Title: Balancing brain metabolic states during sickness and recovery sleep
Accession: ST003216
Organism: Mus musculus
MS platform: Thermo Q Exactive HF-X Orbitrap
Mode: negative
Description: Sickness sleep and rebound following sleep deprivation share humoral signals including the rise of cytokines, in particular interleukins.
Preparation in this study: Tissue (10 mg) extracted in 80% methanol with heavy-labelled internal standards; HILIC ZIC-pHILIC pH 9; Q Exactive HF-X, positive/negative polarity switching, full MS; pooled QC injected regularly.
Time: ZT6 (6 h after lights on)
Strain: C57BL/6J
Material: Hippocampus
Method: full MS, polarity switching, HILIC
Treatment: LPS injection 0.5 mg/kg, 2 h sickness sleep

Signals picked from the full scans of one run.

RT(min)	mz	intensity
23.76	134.036	4.1e5
23.76	136.051	3.4e5
23.76	147.067	3.2e5
23.76	131.036	3.2e5
23.76	122.036	3.1e5
23.76	118.041	3.1e5
23.76	175.062	3.0e5
23.76	150.067	3.0e5
23.76	177.078	2.9e5
23.80	152.035	5.0e5
23.82	121.029	4.1e6
23.82	171.139	1.5e6
23.82	169.098	8.0e5
23.84	85.029	7.6e5
23.86	93.034	3.8e6
23.88	255.233	3.1e6
23.90	85.029	7.3e5
23.90	132.057	4.2e5
23.92	128.035	2.4e6
23.94	101.061	4.1e6
24.03	87.045	3.4e6
24.05	101.061	4.3e6
24.05	174.041	2.0e6
24.05	84.009	1.1e6
24.05	85.029	7.5e5
24.05	112.051	7.4e5
24.07	109.041	1.5e6
24.07	107.036	9.3e5
24.07	91.030	9.3e5
24.07	132.056	8.0e5
24.07	82.041	5.8e5
24.07	163.062	5.2e5
24.07	145.052	5.2e5
24.07	136.051	4.5e5
24.07	120.057	4.4e5
24.07	130.041	4.1e5
24.07	110.036	4.0e5
24.07	107.044	3.9e5
24.07	105.046	3.9e5
24.07	111.056	3.6e5
24.07	133.052	3.6e5
24.07	148.051	3.5e5
24.07	150.067	3.2e5
24.07	121.052	3.2e5
24.07	157.052	3.0e5
24.07	147.067	2.9e5
24.07	134.036	2.9e5
24.11	93.001	6.6e5
24.15	101.061	4.3e6
24.15	166.993	1.3e6
24.15	112.052	7.9e5
24.15	123.021	4.2e5
24.18	87.045	3.5e6
24.20	121.029	4.0e6
24.20	73.029	2.2e6
24.24	93.034	3.7e6
24.24	128.035	2.3e6
24.24	168.050	3.2e5
24.28	109.041	3.9e6
24.28	132.057	2.5e6
24.28	163.062	2.3e6
24.28	121.052	2.0e6
24.28	148.051	1.8e6
24.28	136.051	1.7e6
24.28	145.052	1.6e6
24.28	83.025	1.5e6
24.28	134.036	1.5e6
24.28	82.041	1.3e6
24.28	91.030	1.3e6
24.28	122.036	1.3e6
24.28	150.067	1.2e6
24.28	131.036	1.1e6
24.28	120.057	1.1e6
24.28	133.052	1.1e6
24.28	92.025	1.1e6
24.28	124.051	1.0e6
24.28	175.062	9.8e5
24.28	147.067	9.7e5
24.28	110.036	8.9e5
24.28	157.052	8.6e5
24.28	135.067	8.5e5
24.28	177.078	8.4e5
24.28	108.020	8.1e5
24.28	159.068	7.9e5
24.28	149.047	7.3e5
24.28	138.067	6.8e5
24.28	130.041	6.7e5
24.28	118.041	6.5e5
24.28	134.072	6.4e5
24.28	186.078	6.2e5
24.28	95.025	6.1e5
24.28	189.078	6.0e5
24.28	107.025	6.0e5
24.28	162.067	5.9e5
24.28	202.073	5.6e5
24.28	173.083	5.5e5
24.28	105.046	5.4e5
24.28	81.046	5.1e5
24.28	160.063	4.9e5
24.28	97.041	4.6e5
24.28	125.035	4.5e5
24.28	140.046	4.3e5
24.28	146.072	4.0e5
24.28	198.078	3.9e5
24.28	121.041	3.9e5
24.28	172.063	3.8e5
24.28	190.073	3.7e5
24.28	152.046	3.7e5
24.28	111.056	3.7e5
24.28	108.057	3.7e5
24.28	144.057	3.5e5
24.28	113.036	3.5e5
24.28	162.078	3.2e5
24.28	139.051	2.9e5
24.34	123.022	4.3e5
24.34	76.970	3.5e5
24.37	87.045	3.3e6
24.39	84.009	1.2e6
24.39	93.001	6.8e5
24.41	219.175	2.9e6
24.43	101.061	4.0e6
24.51	87.045	3.5e6
24.53	93.034	3.8e6
24.53	83.025	1.6e6
24.53	111.056	5.2e5
24.53	97.041	3.2e5
24.57	96.969	1.7e6
24.57	91.030	7.3e5
24.57	132.057	6.0e5
24.57	120.057	4.5e5
24.57	145.052	3.8e5
24.57	148.052	3.6e5
24.57	121.052	3.5e5
24.57	136.051	3.4e5
24.57	105.046	3.3e5
24.57	133.052	3.2e5
24.57	107.044	3.2e5
24.57	130.041	3.1e5
24.58	143.108	3.2e6
24.58	128.035	2.2e6
24.58	174.041	1.8e6
24.62	121.029	4.0e6
24.66	107.036	8.1e5
24.66	132.057	5.5e5
24.66	121.052	3.9e5
24.66	145.052	3.0e5
24.70	73.029	2.1e6
24.72	121.029	4.1e6
24.72	138.020	3.7e6
24.74	121.029	4.2e6
24.74	219.175	3.0e6
24.74	174.041	1.9e6
24.74	171.139	1.5e6
24.74	85.029	7.4e5
24.74	123.021	4.3e5
24.79	107.036	2.1e6
24.79	109.041	1.8e6
24.79	132.057	1.3e6
24.79	163.062	9.5e5
24.79	121.052	8.6e5
24.79	148.052	7.9e5
24.79	145.052	7.6e5
24.79	134.036	7.3e5
24.79	133.052	7.0e5
24.79	136.051	6.5e5
24.79	120.057	6.3e5
24.79	131.036	5.6e5
24.79	147.068	5.4e5
24.79	122.036	5.2e5
24.79	118.041	5.0e5
24.79	175.062	4.8e5
24.79	171.066	4.4e5
24.79	150.067	4.4e5
24.79	177.078	4.3e5
24.79	105.046	3.8e5
24.79	130.041	3.7e5
24.79	124.051	3.7e5
24.79	82.041	3.1e5
24.79	138.067	2.8e5
24.87	87.045	3.5e6
24.87	85.029	7.4e5
24.87	107.036	5.8e5
24.87	132.057	4.4e5
24.89	93.034	3.8e6
24.89	123.021	4.4e5
24.93	121.029	3.8e6
24.93	84.009	1.1e6
24.95	112.051	6.7e5
24.99	93.034	3.6e6
24.99	83.025	1.2e6
24.99	163.062	3.8e5
24.99	81.046	2.9e5
25.00	91.030	6.9e5
25.02	166.993	1.4e6
25.08	107.036	1.4e6
25.08	132.057	8.3e5
25.08	163.062	8.0e5
25.08	121.052	7.3e5
25.08	136.051	5.8e5
25.08	148.051	5.8e5
